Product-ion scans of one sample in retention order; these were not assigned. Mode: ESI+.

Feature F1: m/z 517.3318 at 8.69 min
BEGIN PEAKS
158.9705 <1.12>
311.2935 <2.33>
515.3824 <1.23>
517.3303 <100.00>
END PEAKS

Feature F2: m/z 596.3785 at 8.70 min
BEGIN PEAKS
64.9750 <0.59>
121.0990 <0.58>
158.9642 <0.69>
190.9211 <0.95>
200.9498 <5.98>
216.9223 <0.86>
337.3108 <1.70>
338.3158 <1.35>
593.6154 <0.80>
596.3770 <100.00>
END PEAKS

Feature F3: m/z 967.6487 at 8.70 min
BEGIN PEAKS
158.9623 <0.57>
226.9525 <0.60>
556.8745 <0.51>
967.6484 <100.00>
END PEAKS

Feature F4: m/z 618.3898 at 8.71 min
BEGIN PEAKS
331.9512 <18.23>
351.9627 <13.31>
393.9672 <23.68>
413.9744 <13.53>
415.9650 <14.23>
455.9855 <16.26>
457.9790 <8.73>
475.9926 <20.08>
477.9855 <49.22>
494.0006 <10.42>
540.0035 <100.00>
552.3484 <16.91>
558.0117 <43.80>
618.3952 <45.02>
END PEAKS

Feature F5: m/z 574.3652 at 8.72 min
BEGIN PEAKS
89.0610 <0.68>
128.9525 <0.93>
158.9645 <0.54>
184.8864 <0.65>
337.3051 <1.37>
473.2977 <0.75>
574.3641 <100.00>
END PEAKS

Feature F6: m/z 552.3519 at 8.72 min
BEGIN PEAKS
337.3079 <1.26>
549.4249 <0.53>
550.6256 <0.74>
552.3516 <100.00>
END PEAKS

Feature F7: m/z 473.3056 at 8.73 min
BEGIN PEAKS
64.9802 <11.52>
184.8848 <11.75>
200.9509 <27.49>
473.3026 <100.00>
END PEAKS

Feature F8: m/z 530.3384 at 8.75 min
BEGIN PEAKS
200.9503 <1.21>
337.3063 <1.58>
530.3380 <100.00>
END PEAKS

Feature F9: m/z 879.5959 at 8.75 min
BEGIN PEAKS
226.9503 <0.77>
877.5588 <0.60>
879.5944 <100.00>
END PEAKS

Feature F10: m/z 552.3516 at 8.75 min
BEGIN PEAKS
158.9623 <4.18>
184.8865 <2.63>
226.9505 <3.30>
550.6252 <6.59>
552.3505 <100.00>
END PEAKS

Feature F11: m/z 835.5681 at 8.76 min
BEGIN PEAKS
833.5518 <3.27>
835.5687 <100.00>
END PEAKS

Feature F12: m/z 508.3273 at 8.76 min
BEGIN PEAKS
337.3048 <0.95>
508.3247 <100.00>
END PEAKS

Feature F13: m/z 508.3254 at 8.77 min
BEGIN PEAKS
184.8872 <1.25>
508.3253 <100.00>
END PEAKS

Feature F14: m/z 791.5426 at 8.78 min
BEGIN PEAKS
789.5245 <1.45>
791.5422 <100.00>
END PEAKS

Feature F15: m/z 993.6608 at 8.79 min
BEGIN PEAKS
158.9643 <1.40>
200.9480 <1.59>
226.9493 <4.49>
352.8981 <1.01>
378.9084 <1.47>
514.8848 <0.97>
598.8716 <0.85>
650.8574 <1.44>
791.5471 <0.94>
838.1902 <1.20>
970.2527 <0.94>
973.9288 <1.05>
991.6493 <2.32>
993.6616 <100.00>
END PEAKS

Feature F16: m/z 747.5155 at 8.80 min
BEGIN PEAKS
200.9499 <0.65>
747.5156 <100.00>
END PEAKS

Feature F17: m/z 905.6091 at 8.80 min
BEGIN PEAKS
226.9489 <0.59>
903.5865 <0.52>
905.6078 <100.00>
END PEAKS

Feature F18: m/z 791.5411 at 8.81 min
BEGIN PEAKS
158.9613 <1.28>
200.9520 <2.50>
216.9196 <1.54>
226.9565 <1.33>
307.2639 <1.76>
768.8036 <2.24>
769.1422 <3.74>
769.4763 <3.23>
770.1452 <1.81>
788.5136 <2.61>
788.9972 <2.69>
789.5258 <29.96>
790.0081 <1.30>
791.5423 <100.00>
END PEAKS

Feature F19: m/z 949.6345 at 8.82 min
BEGIN PEAKS
158.9630 <5.32>
200.9497 <2.27>
216.9200 <1.68>
226.9491 <8.12>
336.9243 <3.32>
472.8961 <1.36>
881.5399 <1.33>
882.2151 <2.14>
885.0743 <1.21>
900.5566 <1.35>
925.9108 <1.84>
947.6094 <3.78>
949.6329 <100.00>
END PEAKS

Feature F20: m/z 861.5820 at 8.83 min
BEGIN PEAKS
861.5812 <100.00>
END PEAKS

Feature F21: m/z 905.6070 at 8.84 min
BEGIN PEAKS
158.9612 <2.24>
200.9480 <4.25>
216.9200 <3.07>
226.9502 <11.67>
793.8139 <2.73>
837.8446 <4.11>
857.1954 <2.31>
881.5336 <3.86>
881.8656 <5.52>
882.2092 <4.00>
882.8607 <2.57>
903.5834 <2.54>
904.0173 <2.29>
905.6053 <100.00>
END PEAKS

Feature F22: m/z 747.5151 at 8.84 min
BEGIN PEAKS
90.9759 <3.72>
158.9604 <5.08>
200.9496 <20.50>
226.9519 <5.66>
307.2640 <4.39>
336.9224 <13.50>
472.8989 <3.85>
724.7833 <5.42>
725.1127 <4.65>
725.7824 <3.35>
744.4789 <4.97>
744.9564 <5.16>
745.4990 <100.00>
747.5153 <41.38>
END PEAKS

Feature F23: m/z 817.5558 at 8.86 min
BEGIN PEAKS
793.4800 <0.64>
793.8188 <0.53>
817.5554 <100.00>
END PEAKS

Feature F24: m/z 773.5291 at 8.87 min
BEGIN PEAKS
773.5298 <100.00>
END PEAKS

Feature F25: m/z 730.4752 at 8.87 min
BEGIN PEAKS
200.9480 <67.93>
710.0979 <69.99>
710.4426 <56.83>
710.7663 <49.26>
728.4431 <100.00>
728.9609 <44.72>
END PEAKS

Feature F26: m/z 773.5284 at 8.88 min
BEGIN PEAKS
226.9486 <1.44>
307.2616 <0.68>
708.4621 <0.51>
749.4570 <0.60>
754.4644 <0.60>
771.4835 <0.62>
773.5280 <100.00>
END PEAKS

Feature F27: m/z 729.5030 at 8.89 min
BEGIN PEAKS
729.5023 <100.00>
END PEAKS

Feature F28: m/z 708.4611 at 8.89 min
BEGIN PEAKS
158.9599 <1.30>
200.9510 <1.90>
307.2609 <3.41>
337.3068 <14.93>
338.3056 <4.90>
676.4208 <1.35>
685.4108 <1.23>
686.4304 <1.33>
705.4307 <2.12>
705.9396 <1.81>
706.4330 <2.57>
706.6720 <2.31>
706.9258 <2.78>
708.4596 <100.00>
END PEAKS

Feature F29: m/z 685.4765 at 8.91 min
BEGIN PEAKS
216.9203 <0.51>
226.9491 <0.65>
685.4761 <100.00>
END PEAKS

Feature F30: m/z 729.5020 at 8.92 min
BEGIN PEAKS
90.9754 <1.59>
307.2588 <6.32>
320.8652 <1.88>
388.8446 <2.19>
664.9474 <1.67>
696.4147 <1.61>
710.1096 <6.15>
710.4345 <2.97>
710.7654 <2.95>
711.0952 <2.40>
725.7825 <2.66>
726.4280 <1.90>
727.4432 <3.16>
729.5024 <100.00>
END PEAKS

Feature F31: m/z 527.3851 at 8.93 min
BEGIN PEAKS
184.8862 <11.33>
200.9495 <13.39>
252.8721 <6.51>
525.2726 <11.52>
525.3510 <3.92>
527.3834 <100.00>
END PEAKS

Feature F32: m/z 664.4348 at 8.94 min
BEGIN PEAKS
200.9470 <6.40>
216.9213 <2.10>
226.9517 <3.24>
307.2646 <2.65>
598.3898 <1.99>
641.3975 <2.54>
641.7356 <2.83>
648.6370 <3.99>
648.8876 <2.48>
661.4078 <4.34>
661.9050 <2.85>
662.4167 <4.64>
662.9144 <1.91>
664.4318 <100.00>
END PEAKS

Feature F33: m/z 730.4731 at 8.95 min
BEGIN PEAKS
158.9626 <2.78>
200.9480 <4.53>
252.8672 <2.64>
307.2580 <4.51>
320.8557 <6.48>
388.8487 <3.36>
635.3652 <2.62>
710.1039 <8.78>
710.4355 <8.83>
710.7819 <4.06>
711.1027 <3.17>
727.4850 <3.31>
728.4856 <6.88>
730.4726 <100.00>
END PEAKS

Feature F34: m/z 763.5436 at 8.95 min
BEGIN PEAKS
158.9629 <6.76>
216.9199 <10.71>
226.9480 <22.40>
307.2524 <4.49>
352.8970 <6.69>
730.4683 <14.99>
730.9674 <15.33>
739.4482 <22.44>
739.7870 <16.77>
740.1228 <11.25>
740.4489 <4.97>
760.9827 <4.62>
761.4880 <6.91>
763.5418 <100.00>
END PEAKS

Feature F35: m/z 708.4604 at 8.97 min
BEGIN PEAKS
90.9761 <1.62>
200.9512 <9.09>
226.9524 <1.64>
227.1964 <1.70>
336.9214 <1.99>
370.8833 <1.68>
675.9330 <1.81>
676.4238 <1.70>
676.9299 <1.73>
685.7429 <1.60>
705.4382 <3.20>
706.4053 <1.83>
706.4500 <2.51>
708.4595 <100.00>
END PEAKS

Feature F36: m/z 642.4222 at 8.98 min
BEGIN PEAKS
158.9619 <9.51>
184.8856 <6.52>
200.9461 <15.36>
226.9473 <7.46>
310.8300 <5.41>
311.2912 <10.07>
605.3621 <6.09>
626.3693 <12.30>
626.6221 <18.58>
626.8695 <7.09>
639.3949 <11.25>
640.4050 <13.85>
640.9035 <10.94>
642.4213 <100.00>
END PEAKS

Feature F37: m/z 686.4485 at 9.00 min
BEGIN PEAKS
200.9496 <3.02>
216.9171 <5.22>
226.9477 <7.39>
307.2549 <3.55>
310.9266 <2.31>
654.4142 <3.10>
654.9277 <4.55>
666.0762 <4.93>
666.4127 <4.24>
666.7491 <2.57>
683.4204 <2.36>
683.4711 <2.57>
684.4409 <2.83>
686.4471 <100.00>
END PEAKS

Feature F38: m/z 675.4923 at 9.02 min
BEGIN PEAKS
200.9498 <36.72>
226.9480 <5.85>
280.8900 <2.53>
284.8095 <2.66>
307.2546 <2.58>
336.9205 <7.44>
627.0549 <2.56>
651.3877 <3.40>
651.7369 <4.96>
656.0737 <3.96>
672.4341 <2.66>
673.4492 <4.65>
673.9432 <4.19>
675.4935 <100.00>
END PEAKS

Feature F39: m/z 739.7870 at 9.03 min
BEGIN PEAKS
90.9755 <4.74>
200.9471 <11.11>
216.9176 <3.31>
226.9489 <6.06>
307.2570 <4.56>
336.9252 <3.62>
640.0376 <13.19>
640.3766 <13.16>
695.4270 <6.75>
695.7636 <6.39>
696.0999 <3.87>
708.4587 <4.44>
708.9563 <3.70>
739.7856 <100.00>
END PEAKS

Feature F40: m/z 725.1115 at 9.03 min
BEGIN PEAKS
158.9604 <2.11>
200.9483 <2.29>
307.2607 <4.83>
388.8435 <1.77>
541.3729 <1.75>
625.3599 <10.37>
625.6930 <9.22>
626.0299 <3.97>
626.3608 <3.19>
680.7493 <3.74>
681.0819 <4.36>
681.4211 <1.80>
686.4226 <1.77>
725.1114 <100.00>
END PEAKS

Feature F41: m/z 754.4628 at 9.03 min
BEGIN PEAKS
158.9611 <3.83>
226.9470 <7.24>
307.2598 <3.85>
654.7148 <5.21>
655.0432 <5.49>
655.7033 <4.17>
710.1041 <16.36>
710.4348 <13.51>
710.7661 <14.98>
711.1071 <5.77>
751.4711 <14.70>
751.9720 <5.87>
752.4854 <34.33>
754.4617 <100.00>
END PEAKS

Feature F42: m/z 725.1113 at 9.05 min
BEGIN PEAKS
158.9605 <2.95>
200.9498 <3.58>
226.9476 <2.75>
541.3553 <2.06>
625.3593 <10.21>
625.6932 <6.04>
626.0247 <4.37>
626.3644 <2.44>
680.7496 <3.14>
681.0840 <3.01>
681.4211 <3.62>
710.4367 <2.17>
723.4615 <2.88>
725.1106 <100.00>
END PEAKS

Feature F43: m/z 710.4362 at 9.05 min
BEGIN PEAKS
200.9499 <3.65>
226.9486 <1.98>
307.2575 <2.64>
610.6856 <11.46>
611.0201 <9.61>
611.3528 <2.94>
611.6911 <2.22>
666.4087 <3.88>
676.4309 <2.36>
706.9277 <3.15>
707.4465 <10.03>
707.9481 <2.61>
708.4587 <23.56>
710.4354 <100.00>
END PEAKS

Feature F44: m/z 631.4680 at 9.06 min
BEGIN PEAKS
90.9739 <2.30>
158.9619 <7.22>
184.8841 <2.22>
200.9522 <2.05>
226.8754 <3.07>
226.9462 <11.37>
252.8737 <2.35>
294.8618 <2.57>
307.2658 <2.03>
607.7056 <2.20>
612.3765 <2.42>
628.8904 <3.21>
629.3973 <3.24>
631.4666 <100.00>
END PEAKS

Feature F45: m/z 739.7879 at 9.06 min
BEGIN PEAKS
200.9498 <6.82>
226.9516 <5.41>
336.9237 <3.92>
413.2610 <8.78>
453.3163 <4.97>
497.3366 <5.81>
541.3661 <3.94>
585.3888 <4.06>
640.0320 <4.32>
695.4225 <20.10>
695.7584 <20.58>
696.0980 <8.73>
696.4292 <5.31>
739.7863 <100.00>
END PEAKS

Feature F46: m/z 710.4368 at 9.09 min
BEGIN PEAKS
184.8872 <3.19>
200.9489 <5.25>
310.8333 <2.93>
497.3402 <2.81>
541.3632 <4.23>
585.3939 <4.08>
666.0745 <7.67>
666.4106 <7.27>
666.7396 <6.78>
706.9354 <2.97>
707.4440 <17.85>
707.9490 <5.96>
708.4576 <34.79>
710.4355 <100.00>
END PEAKS

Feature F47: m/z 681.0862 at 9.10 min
BEGIN PEAKS
200.9464 <5.13>
216.9189 <4.14>
226.9471 <2.40>
453.3051 <2.17>
497.3431 <3.47>
541.3652 <3.98>
581.3465 <2.23>
581.6666 <3.01>
581.9995 <4.16>
585.3930 <4.03>
666.0714 <2.34>
678.4253 <3.28>
679.4625 <3.03>
681.0850 <100.00>
END PEAKS

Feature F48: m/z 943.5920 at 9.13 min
BEGIN PEAKS
158.9630 <0.97>
200.9504 <2.12>
216.9160 <0.74>
226.9466 <1.79>
307.2585 <2.31>
794.4698 <4.04>
794.9714 <2.07>
795.4748 <1.33>
795.9741 <0.70>
877.5577 <4.01>
878.0552 <2.77>
878.5530 <1.86>
907.0804 <1.07>
943.5927 <100.00>
END PEAKS

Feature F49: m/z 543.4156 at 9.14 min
BEGIN PEAKS
128.9520 <2.69>
184.8852 <3.89>
200.9487 <39.70>
216.9194 <2.55>
226.8722 <3.30>
252.8699 <2.74>
256.2599 <4.90>
294.8580 <3.92>
320.8550 <2.74>
336.9230 <2.69>
540.5231 <3.67>
541.5291 <2.55>
543.4155 <100.00>
END PEAKS

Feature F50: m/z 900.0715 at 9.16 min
BEGIN PEAKS
216.9202 <1.05>
226.9462 <3.13>
307.2526 <1.19>
420.8899 <1.19>
556.8685 <1.17>
750.4419 <5.62>
750.9473 <4.45>
751.4537 <2.21>
833.5261 <3.01>
834.0375 <2.04>
834.5283 <1.06>
862.5534 <1.06>
863.0552 <1.54>
900.0705 <100.00>
END PEAKS

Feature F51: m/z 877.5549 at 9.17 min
BEGIN PEAKS
158.9598 <1.46>
200.9496 <1.34>
226.9480 <2.76>
307.2585 <1.82>
336.9205 <1.51>
728.4317 <7.24>
728.9301 <3.39>
729.4376 <1.89>
729.9387 <1.48>
811.5165 <0.90>
841.0367 <1.47>
841.5492 <0.79>
875.5755 <0.87>
877.5547 <100.00>
END PEAKS

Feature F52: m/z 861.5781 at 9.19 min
BEGIN PEAKS
200.9480 <0.75>
216.9174 <0.53>
226.9475 <2.12>
456.8320 <0.73>
524.8190 <0.50>
833.5255 <2.59>
834.0320 <0.66>
857.5492 <0.66>
858.0556 <0.59>
861.5801 <100.00>
END PEAKS

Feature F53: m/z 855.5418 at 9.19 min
BEGIN PEAKS
158.9620 <2.04>
199.1663 <4.05>
200.9483 <3.53>
226.9485 <3.99>
227.1968 <3.60>
310.9247 <2.55>
378.9102 <2.73>
446.8976 <2.78>
706.4177 <8.87>
706.9235 <10.57>
707.4197 <3.43>
818.5244 <2.24>
819.0325 <3.92>
855.5432 <100.00>
END PEAKS

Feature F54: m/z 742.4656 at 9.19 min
BEGIN PEAKS
158.9620 <3.85>
200.9495 <17.47>
216.9186 <3.09>
226.9481 <6.67>
227.1997 <3.72>
307.2579 <2.83>
336.9230 <15.69>
404.9102 <3.13>
708.4677 <2.49>
718.7739 <21.00>
719.1099 <17.09>
719.4426 <14.17>
719.7778 <5.78>
742.4673 <100.00>
END PEAKS

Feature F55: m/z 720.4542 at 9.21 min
BEGIN PEAKS
174.9506 <2.11>
200.9520 <1.79>
226.9502 <1.03>
227.1974 <4.20>
242.9383 <1.78>
252.8741 <1.11>
307.2583 <1.43>
310.9228 <1.87>
378.9094 <0.99>
686.4515 <1.48>
686.9568 <1.27>
718.4373 <1.08>
718.7711 <24.07>
720.4537 <100.00>
END PEAKS

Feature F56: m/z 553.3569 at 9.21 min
BEGIN PEAKS
90.9755 <3.53>
158.9617 <8.02>
184.8844 <4.14>
216.9211 <5.20>
226.9493 <5.07>
339.3189 <2.79>
550.6213 <21.62>
551.6286 <9.08>
553.3563 <100.00>
END PEAKS

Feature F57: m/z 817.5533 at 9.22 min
BEGIN PEAKS
216.9188 <0.76>
226.9498 <0.53>
817.5537 <100.00>
END PEAKS

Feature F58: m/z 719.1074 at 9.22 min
BEGIN PEAKS
158.9605 <7.88>
174.9489 <10.34>
200.9501 <7.80>
216.9180 <6.31>
226.9487 <6.82>
227.1971 <12.19>
242.9352 <10.11>
310.9195 <10.18>
378.9117 <11.09>
683.4223 <9.68>
686.4507 <10.66>
686.9480 <11.80>
715.9619 <5.60>
719.1087 <100.00>
END PEAKS

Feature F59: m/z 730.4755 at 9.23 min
BEGIN PEAKS
158.9586 <6.59>
200.9467 <9.44>
226.9491 <8.97>
320.8602 <13.45>
689.4180 <6.82>
698.4409 <89.31>
698.9423 <70.21>
699.4444 <36.06>
699.9484 <10.16>
704.1028 <8.97>
704.4329 <29.37>
704.7664 <39.36>
705.1051 <19.01>
730.4738 <100.00>
END PEAKS

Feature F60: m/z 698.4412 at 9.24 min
BEGIN PEAKS
90.9765 <0.75>
158.9630 <1.30>
200.9493 <1.11>
226.9470 <2.44>
227.1967 <2.74>
307.2566 <0.78>
664.4376 <0.78>
664.9312 <0.61>
674.7595 <0.98>
675.0822 <0.77>
698.4399 <100.00>
END PEAKS

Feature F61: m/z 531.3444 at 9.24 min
BEGIN PEAKS
80.9483 <6.30>
90.9758 <16.22>
158.9623 <16.56>
190.9183 <5.95>
200.9494 <35.60>
226.9457 <7.32>
283.2665 <5.68>
529.3628 <5.89>
531.3438 <100.00>
END PEAKS

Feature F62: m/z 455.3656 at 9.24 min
BEGIN PEAKS
184.8868 <34.55>
455.3652 <100.00>
END PEAKS

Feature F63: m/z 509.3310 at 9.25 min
BEGIN PEAKS
184.8874 <6.75>
228.2306 <6.62>
256.2610 <36.74>
257.2626 <5.52>
274.2689 <4.93>
283.2610 <37.52>
284.2639 <9.61>
509.3297 <100.00>
END PEAKS

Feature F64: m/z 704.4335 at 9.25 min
BEGIN PEAKS
158.9626 <26.15>
200.9510 <11.88>
226.9478 <86.72>
294.9381 <6.43>
362.8437 <8.96>
362.9217 <17.48>
676.4310 <12.66>
676.9236 <7.06>
685.7546 <4.87>
700.9572 <4.87>
701.4551 <12.27>
701.9542 <10.42>
702.4115 <6.48>
704.4338 <100.00>
END PEAKS

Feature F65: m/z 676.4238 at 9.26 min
BEGIN PEAKS
200.9482 <4.20>
227.1984 <2.61>
228.2016 <0.65>
336.9247 <1.23>
639.3860 <0.53>
656.0594 <0.54>
656.4022 <0.68>
656.7343 <0.50>
674.7440 <6.27>
676.4245 <100.00>
END PEAKS

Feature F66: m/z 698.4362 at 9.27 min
BEGIN PEAKS
133.0895 <5.46>
158.9610 <14.09>
200.9492 <6.19>
218.9175 <4.24>
226.9471 <30.47>
227.1949 <4.00>
294.8588 <4.17>
656.4090 <4.17>
664.4285 <7.10>
674.7450 <24.49>
675.0792 <32.18>
675.4103 <16.46>
675.7459 <7.37>
698.4370 <100.00>
END PEAKS

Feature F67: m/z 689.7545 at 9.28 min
BEGIN PEAKS
158.9606 <4.21>
216.9204 <12.79>
226.9472 <17.59>
352.8895 <3.19>
654.4104 <100.00>
654.9138 <67.58>
655.4161 <23.33>
655.9210 <6.48>
671.0732 <3.45>
686.4462 <28.20>
686.9469 <22.08>
687.4464 <22.53>
687.9388 <4.47>
689.7538 <39.43>
END PEAKS

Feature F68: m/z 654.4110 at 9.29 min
BEGIN PEAKS
227.1970 <3.18>
228.1996 <0.68>
654.4113 <100.00>
END PEAKS

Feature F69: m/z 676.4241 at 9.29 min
BEGIN PEAKS
64.9768 <3.02>
140.0672 <2.80>
200.9487 <49.05>
216.9166 <2.61>
226.9463 <11.13>
227.1975 <2.98>
336.9188 <11.72>
404.9038 <2.66>
642.4216 <3.13>
656.0698 <4.24>
656.4086 <4.67>
673.4214 <2.80>
674.7441 <24.21>
676.4224 <100.00>
END PEAKS

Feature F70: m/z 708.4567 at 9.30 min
BEGIN PEAKS
158.9601 <5.92>
199.1645 <8.12>
200.9477 <16.36>
227.1958 <9.48>
310.9207 <5.45>
676.4242 <11.04>
676.9354 <6.98>
689.4169 <16.43>
689.7509 <13.93>
690.0872 <14.82>
704.7621 <12.71>
705.0989 <8.23>
705.4315 <10.65>
708.4560 <100.00>
END PEAKS

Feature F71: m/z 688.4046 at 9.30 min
BEGIN PEAKS
216.9165 <7.12>
226.9464 <4.73>
654.4113 <100.00>
654.9135 <73.14>
655.4146 <24.49>
655.9147 <9.12>
685.4308 <5.40>
686.4443 <55.91>
END PEAKS

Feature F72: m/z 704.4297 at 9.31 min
BEGIN PEAKS
158.9625 <20.59>
200.9473 <15.91>
216.9201 <8.20>
226.9471 <100.00>
227.1967 <10.88>
294.8605 <10.88>
362.8474 <7.98>
362.9180 <18.03>
632.8994 <20.87>
633.3984 <14.90>
660.0715 <9.21>
701.5027 <10.27>
701.9573 <9.21>
704.4276 <91.31>
END PEAKS

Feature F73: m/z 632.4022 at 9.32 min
BEGIN PEAKS
226.9490 <0.79>
227.1977 <2.91>
612.0476 <0.81>
612.3816 <0.80>
632.4019 <100.00>
END PEAKS

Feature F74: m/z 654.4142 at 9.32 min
BEGIN PEAKS
200.9492 <3.69>
226.9480 <3.70>
227.1983 <1.80>
252.8726 <2.04>
307.2570 <1.75>
380.8121 <1.63>
612.0444 <3.31>
612.3842 <3.55>
620.4066 <1.18>
620.9204 <1.68>
631.0514 <2.87>
631.3923 <1.51>
651.4075 <1.19>
654.4145 <100.00>
END PEAKS

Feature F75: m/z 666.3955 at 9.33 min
BEGIN PEAKS
200.9494 <3.73>
632.4016 <100.00>
632.9037 <70.51>
633.4055 <30.03>
633.9056 <9.81>
663.4185 <4.97>
664.4369 <7.04>
END PEAKS

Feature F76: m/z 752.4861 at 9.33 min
BEGIN PEAKS
90.9751 <3.22>
158.9625 <3.93>
200.9476 <3.28>
216.9185 <8.52>
226.9484 <10.05>
307.2582 <5.08>
339.3188 <3.56>
420.8755 <2.62>
632.4012 <5.69>
686.9447 <2.23>
749.4807 <2.25>
750.4725 <2.41>
750.9670 <2.11>
752.4836 <100.00>
END PEAKS

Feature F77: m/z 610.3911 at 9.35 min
BEGIN PEAKS
200.9506 <1.48>
227.1985 <2.30>
610.3911 <100.00>
END PEAKS

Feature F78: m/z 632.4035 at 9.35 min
BEGIN PEAKS
158.9631 <1.81>
200.9499 <0.64>
226.9485 <5.07>
227.1971 <2.80>
294.8615 <0.53>
362.9230 <0.61>
612.0538 <1.05>
612.3810 <1.35>
612.7247 <0.69>
630.7207 <1.64>
632.4042 <100.00>
END PEAKS

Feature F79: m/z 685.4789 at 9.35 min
BEGIN PEAKS
200.9521 <1.52>
216.9204 <2.42>
218.9189 <0.68>
223.0657 <0.61>
226.9501 <1.70>
355.0625 <1.87>
610.3900 <0.64>
660.0768 <2.46>
660.4084 <3.65>
660.7532 <1.81>
661.0708 <0.58>
681.9543 <0.58>
683.4190 <1.32>
685.4788 <100.00>
END PEAKS

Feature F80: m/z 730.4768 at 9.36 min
BEGIN PEAKS
158.9606 <6.45>
200.9501 <7.78>
226.9484 <12.25>
252.8732 <4.71>
320.8598 <13.70>
524.8146 <4.06>
610.3928 <7.70>
610.8922 <6.04>
704.4324 <3.70>
727.4656 <4.82>
727.9647 <5.47>
728.4687 <6.90>
728.9434 <7.28>
730.4759 <100.00>
END PEAKS

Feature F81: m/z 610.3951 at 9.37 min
BEGIN PEAKS
200.9506 <3.13>
227.1997 <2.23>
610.3945 <100.00>
END PEAKS

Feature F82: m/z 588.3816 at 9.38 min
BEGIN PEAKS
227.1989 <1.99>
568.0292 <0.59>
568.3633 <0.51>
588.3816 <100.00>
END PEAKS

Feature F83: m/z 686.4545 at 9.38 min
BEGIN PEAKS
158.9604 <4.35>
200.9513 <3.16>
216.9232 <5.47>
226.9513 <11.40>
280.8924 <2.69>
588.3808 <26.49>
588.8793 <15.55>
589.3851 <5.87>
654.4159 <8.45>
654.9211 <5.51>
660.7458 <2.93>
684.4435 <3.71>
684.9413 <4.89>
686.4536 <100.00>
END PEAKS

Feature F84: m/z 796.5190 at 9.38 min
BEGIN PEAKS
158.9622 <2.05>
226.9503 <2.82>
307.2610 <1.95>
320.8646 <2.21>
388.8502 <1.14>
588.3831 <1.94>
588.8802 <1.57>
647.3961 <15.44>
647.8945 <8.45>
648.4017 <5.29>
648.8961 <2.27>
730.9846 <1.07>
793.8339 <1.49>
796.5190 <100.00>
END PEAKS

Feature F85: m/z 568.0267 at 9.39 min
BEGIN PEAKS
158.9633 <19.10>
226.9494 <15.49>
227.1992 <20.89>
228.2024 <3.86>
497.3414 <5.28>
541.3638 <6.15>
542.3674 <4.05>
566.3690 <100.00>
568.0271 <32.96>
END PEAKS

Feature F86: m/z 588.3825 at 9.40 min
BEGIN PEAKS
227.2000 <1.89>
588.3821 <100.00>
END PEAKS

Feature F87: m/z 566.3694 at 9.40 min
BEGIN PEAKS
158.9638 <0.63>
226.9515 <1.07>
227.1996 <1.52>
566.3687 <100.00>
END PEAKS

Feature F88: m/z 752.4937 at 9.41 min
BEGIN PEAKS
216.9226 <1.01>
226.9534 <1.20>
307.2619 <1.40>
603.3680 <16.56>
603.8723 <11.35>
604.3696 <4.62>
604.8741 <1.61>
605.3781 <0.55>
749.4828 <0.61>
750.4783 <0.51>
752.4943 <100.00>
END PEAKS

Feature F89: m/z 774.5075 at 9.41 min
BEGIN PEAKS
158.9640 <3.93>
200.9505 <3.28>
226.9517 <5.41>
310.9262 <1.98>
336.9233 <1.51>
362.9256 <1.43>
497.3391 <1.45>
566.3711 <1.38>
566.8708 <2.27>
567.3813 <2.06>
625.3834 <10.11>
625.8870 <6.45>
626.3833 <2.74>
774.5063 <100.00>
END PEAKS

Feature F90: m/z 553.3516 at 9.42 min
BEGIN PEAKS
90.9762 <4.43>
216.9212 <4.45>
226.9515 <6.32>
227.2000 <100.00>
228.2034 <14.07>
497.3406 <3.40>
541.3771 <3.87>
550.6227 <15.71>
551.6300 <9.25>
553.3515 <19.41>
END PEAKS

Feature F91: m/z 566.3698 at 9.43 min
BEGIN PEAKS
226.9516 <0.50>
227.2006 <1.00>
566.3695 <100.00>
END PEAKS

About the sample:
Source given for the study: Marine Sediment
Acquired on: impact
Study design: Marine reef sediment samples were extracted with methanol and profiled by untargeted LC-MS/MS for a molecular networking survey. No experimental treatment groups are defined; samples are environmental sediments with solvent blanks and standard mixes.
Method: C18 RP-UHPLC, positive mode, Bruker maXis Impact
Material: marine reef sediment
Extract: 50% methanol
Dataset: SEED Sediment Samples Dec 2018
MassIVE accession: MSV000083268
